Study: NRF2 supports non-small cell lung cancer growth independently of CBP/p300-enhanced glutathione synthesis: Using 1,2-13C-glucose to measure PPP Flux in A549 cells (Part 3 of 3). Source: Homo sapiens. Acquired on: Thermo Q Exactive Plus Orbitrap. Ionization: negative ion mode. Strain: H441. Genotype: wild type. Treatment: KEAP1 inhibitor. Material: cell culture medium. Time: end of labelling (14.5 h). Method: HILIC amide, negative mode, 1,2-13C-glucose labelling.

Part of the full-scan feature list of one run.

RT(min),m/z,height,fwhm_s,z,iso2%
2.77,65.997,1.3e5,1,-,-
2.77,183.066,1.1e5,2,-,-
2.78,248.846,2.3e5,4,-,-
2.79,369.097,1.1e5,18,-,-
2.80,122.974,1.2e5,7,-,-
2.80,130.956,2.1e5,4,-,-
2.80,105.018,1.2e5,6,-,-
2.80,252.978,1.1e5,10,-,-
2.81,109.039,1.2e6,1,-,-
2.81,140.985,7.1e5,4,-,-
2.81,107.035,5.4e5,1,-,-
2.81,122.035,4.0e5,2,-,-
2.81,148.051,3.9e5,2,-,-
2.81,134.035,3.8e5,2,-,-
2.81,92.024,3.8e5,1,-,-
2.81,132.056,3.8e5,2,-,-
2.81,145.050,3.8e5,1,-,-
2.81,124.050,3.6e5,1,-,-
2.81,173.003,3.5e5,9,-,-
2.81,111.019,3.4e5,1,-,-
2.81,95.024,3.3e5,1,-,-
2.81,136.050,3.2e5,2,-,-
2.81,96.008,3.2e5,1,-,-
2.81,130.040,3.0e5,2,-,-
2.81,120.055,3.0e5,2,-,-
2.81,137.035,2.9e5,2,-,-
2.81,118.040,2.9e5,1,-,-
2.81,163.062,2.8e5,1,-,-
2.81,125.034,2.5e5,1,-,-
2.81,131.035,2.5e5,1,-,-
2.81,135.019,2.3e5,2,-,-
2.81,119.024,2.2e5,1,-,-
2.81,105.045,2.1e5,1,-,-
2.81,133.051,2.0e5,2,-,-
2.81,152.045,1.8e5,2,-,-
2.81,112.003,1.8e5,2,-,-
2.81,187.061,1.7e5,2,-,-
2.81,153.030,1.7e5,2,-,-
2.81,180.041,1.6e5,1,-,-
2.81,110.023,1.5e5,1,-,-
2.81,141.029,1.4e5,1,-,-
2.81,139.014,1.1e5,1,-,-
2.81,249.099,2.8e5,12,-,-
2.81,213.982,1.5e5,5,-,-
2.81,187.009,1.3e5,4,-,-
2.82,225.113,4.0e5,3,1,-
2.82,188.971,2.9e5,3,-,-
2.82,115.919,2.7e5,5,-,-
2.82,248.843,2.5e5,2,-,-
2.82,99.924,2.1e5,3,-,-
2.82,116.886,1.2e5,7,-,-
2.82,202.987,1.2e6,6,1,-
2.82,100.932,8.7e5,3,-,-
2.82,134.046,6.0e5,23,-,-
2.82,112.984,5.4e5,17,-,-
2.82,286.912,4.4e5,26,-,-
2.82,144.922,2.6e5,3,-,-
2.82,425.123,1.8e5,35,-,-
2.82,237.951,1.4e5,9,-,-
2.82,116.971,1.2e5,5,-,-
2.82,401.078,1.1e5,9,-,-
2.82,95.975,1.0e5,3,-,-
2.82,253.075,9.8e4,5,-,-
2.82,95.979,9.6e4,5,-,-
2.83,87.044,1.6e5,15,-,-
2.83,165.021,1.5e5,4,-,-
2.83,200.022,9.6e4,19,-,-
2.84,116.933,2.9e5,6,-,-
2.84,185.154,2.7e5,186,-,-
2.85,109.039,1.3e6,1,-,-
2.85,92.024,6.9e5,1,-,-
2.85,107.035,6.5e5,2,-,-
2.85,97.039,4.9e5,1,-,-
2.85,134.035,4.5e5,2,-,-
2.85,136.050,4.3e5,2,-,-
2.85,124.050,4.2e5,1,-,-
2.85,95.024,4.1e5,1,-,-
2.85,116.024,4.0e5,1,-,-
2.85,137.034,3.6e5,1,-,-
2.85,85.003,3.5e5,1,-,-
2.85,120.055,3.5e5,1,-,-
2.85,145.050,3.5e5,1,-,-
2.85,111.019,3.5e5,1,-,-
2.85,118.040,3.1e5,2,-,-
2.85,69.008,3.0e5,11,-,-
2.85,96.008,3.0e5,1,-,-
2.85,131.035,3.0e5,1,-,-
2.85,72.992,2.7e5,1,-,-
2.85,125.034,2.5e5,1,-,-
2.85,105.045,2.3e5,1,-,-
2.85,100.003,2.3e5,1,-,-
2.85,171.066,2.2e5,4,-,-
2.85,133.051,1.8e5,1,-,-
2.85,82.040,1.7e5,2,-,-
2.85,126.018,1.6e5,1,-,-
2.85,152.045,1.6e5,1,-,-
2.85,120.019,1.5e5,1,-,-
2.85,139.050,1.5e5,1,-,-
2.85,113.034,1.4e5,1,-,-
2.85,173.045,1.4e5,2,-,-
2.85,110.023,1.3e5,2,-,-
2.85,186.077,1.3e5,2,-,-
2.85,117.018,1.3e5,2,-,-
2.85,112.039,1.2e5,2,-,-
2.85,140.045,1.1e5,2,-,-
2.85,142.040,1.0e5,6,-,-
2.85,169.061,9.7e4,1,-,-
2.85,129.029,1.7e5,10,-,-
2.85,86.023,1.5e5,7,-,-
2.86,62.003,2.0e5,5,-,-
2.86,116.968,1.4e5,7,-,-
2.86,171.946,4.2e5,14,-,-
2.86,245.974,1.5e5,6,-,-
2.87,133.060,4.6e5,2,-,-
2.87,134.063,4.6e5,2,-,-
2.87,132.056,4.6e5,2,-,-
2.87,201.037,3.0e5,11,-,-
2.87,309.033,2.3e5,2,-,-
2.87,124.990,1.2e5,27,-,-
2.87,185.011,1.2e5,10,-,-
2.87,234.993,1.0e5,2,-,-
2.87,130.991,4.4e5,30,-,-
2.87,116.933,2.2e5,2,-,-
2.87,187.041,1.9e5,3,-,-
2.87,62.003,1.8e5,7,-,-
2.87,61.972,1.5e5,5,-,-
2.87,126.904,1.4e5,21,-,-
2.87,116.034,1.1e5,3,-,-
2.87,125.899,1.1e5,2,-,-
2.87,130.050,1.0e5,4,-,-
2.88,243.968,1.3e5,6,-,-
2.88,174.001,1.2e5,13,-,-
2.89,171.027,3.5e5,16,-,-
2.89,189.048,1.5e5,7,-,-
2.89,93.034,1.2e5,8,-,-
2.89,173.953,1.9e5,9,-,-
2.89,223.019,1.6e5,12,-,-
2.91,129.055,3.3e5,35,-,-
2.91,99.924,2.2e5,4,-,-
2.91,248.845,2.6e5,4,-,-
2.91,88.996,2.5e5,4,-,-
2.91,302.055,1.5e5,34,-,-
2.91,171.873,1.5e5,4,-,-
2.91,125.899,1.4e5,6,-,-
2.91,91.001,1.4e5,3,-,-
2.91,249.104,1.3e5,1,-,-
2.91,89.051,1.3e5,2,-,-
2.91,328.070,1.2e5,23,-,-
2.91,169.873,1.1e5,9,-,-
2.91,119.016,1.5e6,35,-,-
2.91,135.970,6.5e5,13,-,-
2.91,95.951,4.9e5,28,-,-
2.91,167.877,4.0e5,82,-,-
2.91,330.032,3.8e5,48,-,-
2.91,169.877,3.5e5,19,-,-
2.91,209.934,2.0e5,3,-,-
2.91,348.042,1.8e5,37,-,-
2.91,398.123,1.8e5,14,-,-
2.91,217.011,1.4e5,45,-,-
2.91,63.991,1.3e5,7,-,-
2.91,144.029,1.1e5,12,-,-
2.91,137.985,1.1e5,19,-,-
2.92,250.981,2.2e5,25,-,-
2.92,89.020,2.2e5,8,-,-
2.92,262.989,2.1e5,15,-,-
2.92,247.013,1.9e5,15,-,-
2.92,227.059,1.2e5,6,-,-
2.92,290.894,1.2e5,14,-,-
2.92,203.044,3.1e5,9,-,-
2.92,173.033,2.3e5,11,-,-
2.92,213.185,2.0e5,195,-,-
2.92,264.996,1.2e5,9,-,-
2.92,205.051,1.0e5,6,-,-
2.93,89.026,1.8e5,3,-,-
2.94,249.020,1.4e5,10,-,-
2.96,248.850,1.3e5,3,-,-
2.97,218.103,4.4e5,3,1,-
2.97,281.099,1.3e5,3,-,-
2.98,91.027,1.3e5,2,-,-
2.98,134.893,6.3e5,4,-,-
2.99,289.102,4.9e5,3,1,-
2.99,333.091,1.8e5,2,-,-
2.99,125.899,1.5e5,2,-,-
2.99,92.033,2.9e5,1,-,-
2.99,354.086,1.0e5,12,-,-
3.00,249.102,1.9e5,3,-,-
3.00,89.051,1.3e5,3,-,-
3.00,307.112,2.8e5,3,1,-
3.01,190.883,1.4e5,11,-,-
3.02,99.924,2.3e5,6,-,-
3.02,60.019,2.1e5,4,-,-
3.02,116.923,9.9e4,1,-,-
3.03,273.883,2.9e5,46,-,-
3.04,135.970,5.5e5,45,-,-
3.04,169.877,3.7e5,39,-,-
3.04,116.933,2.5e5,10,-,-
3.04,125.899,1.6e5,3,-,-
3.04,142.974,1.2e5,12,-,-
3.05,327.086,9.8e4,7,-,-
3.05,159.058,4.4e5,2,-,-
